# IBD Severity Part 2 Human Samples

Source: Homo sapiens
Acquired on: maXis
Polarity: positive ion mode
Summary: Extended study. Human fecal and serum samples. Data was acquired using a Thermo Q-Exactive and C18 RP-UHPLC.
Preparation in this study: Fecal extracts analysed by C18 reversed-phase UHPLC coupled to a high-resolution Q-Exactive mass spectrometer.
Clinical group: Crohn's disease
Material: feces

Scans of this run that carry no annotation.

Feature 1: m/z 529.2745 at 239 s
{"mass_to_charge": [180.0996, 181.1073, 187.0685, 206.0746, 224.0798, 225.0801, 239.1026, 240.1062, 284.1347, 287.2079, 327.1607, 328.1640, 374.1703, 386.1738, 387.1760, 468.1690], "h": [131, 61, 42, 45, 188, 44, 999, 140, 40, 42, 86, 42, 102, 140, 95, 42]}

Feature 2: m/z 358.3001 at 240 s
{"mass_to_charge": [107.0861, 112.0410, 119.0843, 157.0988, 188.1654, 198.1851, 205.0816, 206.9266, 216.1954, 217.2002, 233.1407], "h": [165, 184, 328, 203, 999, 176, 233, 168, 471, 260, 160]}

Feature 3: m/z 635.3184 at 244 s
{"mass_to_charge": [86.0962, 180.1004, 181.1076, 343.1291, 344.1378, 344.1725, 359.1152, 508.2072, 509.2132, 510.2265, 511.2248, 512.2264, 633.2863], "h": [48, 72, 43, 231, 93, 40, 45, 62, 60, 999, 384, 52, 55]}

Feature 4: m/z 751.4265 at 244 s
{"mass_to_charge": [70.0409, 180.1028, 181.1029, 250.1081, 252.1138, 293.1853, 303.1722, 304.1773, 305.1828, 311.1636, 324.1183, 447.1620, 447.2303, 448.2356, 493.2181, 501.1885, 526.3202, 544.2037, 735.3627], "h": [49, 999, 122, 42, 42, 143, 60, 67, 185, 45, 50, 58, 385, 101, 49, 49, 82, 51, 60]}

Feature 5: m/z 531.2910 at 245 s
{"mass_to_charge": [224.0790, 239.1027, 240.1062, 388.1873], "h": [120, 999, 142, 89]}

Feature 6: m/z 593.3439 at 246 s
{"mass_to_charge": [343.1655, 344.1729, 345.1763, 468.2495, 469.2562, 470.2609], "h": [617, 999, 222, 224, 198, 51]}

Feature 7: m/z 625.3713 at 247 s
{"mass_to_charge": [344.1736, 468.2506, 469.2555, 477.9885, 540.0069, 593.3328, 594.3383, 622.0294, 623.0344], "h": [66, 193, 64, 50, 137, 119, 48, 999, 260]}

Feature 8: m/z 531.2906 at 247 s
{"mass_to_charge": [180.0990, 224.0802, 239.1031, 240.1059, 388.1859], "h": [52, 108, 999, 120, 63]}

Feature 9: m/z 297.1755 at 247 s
{"mass_to_charge": [83.0854, 96.0807, 108.0882, 110.0590, 124.0758, 125.0835, 126.0912, 128.9899, 136.0740, 164.0696, 166.0838, 179.0990, 180.1006, 200.1532, 205.1168, 210.0824, 211.1238, 212.1335, 214.9139, 224.1433, 225.1414, 226.1416, 269.1257, 270.1382, 271.1448, 272.1507, 283.1414, 284.1449, 285.1607, 286.1631], "h": [517, 167, 87, 209, 468, 367, 595, 57, 227, 531, 120, 58, 141, 64, 89, 74, 107, 140, 87, 81, 216, 84, 59, 169, 176, 92, 210, 99, 999, 252]}

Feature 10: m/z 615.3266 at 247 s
{"mass_to_charge": [86.0972, 156.0771, 158.0929, 180.0994, 190.0858, 202.0832, 279.1544, 280.1506, 307.1404, 313.1525, 315.1686, 316.1676, 321.1635, 322.1630, 325.1483, 326.1591, 327.1660, 328.1750, 343.1666, 344.1689, 365.1445, 366.1532, 367.1600, 446.2375, 447.2461, 468.2395, 490.2304, 491.2346, 492.2440, 493.2561, 506.1888, 571.3181, 572.3177, 593.3365, 594.3364, 613.2964], "h": [77, 89, 123, 163, 215, 564, 85, 79, 117, 489, 294, 86, 135, 93, 347, 174, 244, 118, 194, 163, 979, 717, 567, 341, 126, 126, 996, 999, 804, 322, 128, 125, 135, 249, 124, 356]}

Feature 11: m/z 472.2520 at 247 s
{"mass_to_charge": [85.0278, 108.0806, 124.0757, 126.0923, 130.0656, 138.0905, 155.0773, 159.0912, 162.0935, 168.1045, 180.1023, 181.1030, 187.0782, 258.1531, 276.1478, 280.1320, 285.1635, 308.2118, 319.1981, 345.1460, 346.1463, 347.1532, 348.1661, 393.1274, 425.0503, 470.3130], "h": [64, 67, 70, 84, 62, 56, 51, 53, 57, 53, 999, 209, 50, 49, 57, 48, 69, 56, 60, 236, 142, 154, 73, 50, 55, 53]}

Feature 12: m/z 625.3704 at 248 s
{"mass_to_charge": [344.1734, 468.2488, 469.2532, 540.0065, 593.3333, 594.3383, 622.0285, 623.0326], "h": [66, 184, 65, 118, 133, 74, 999, 261]}
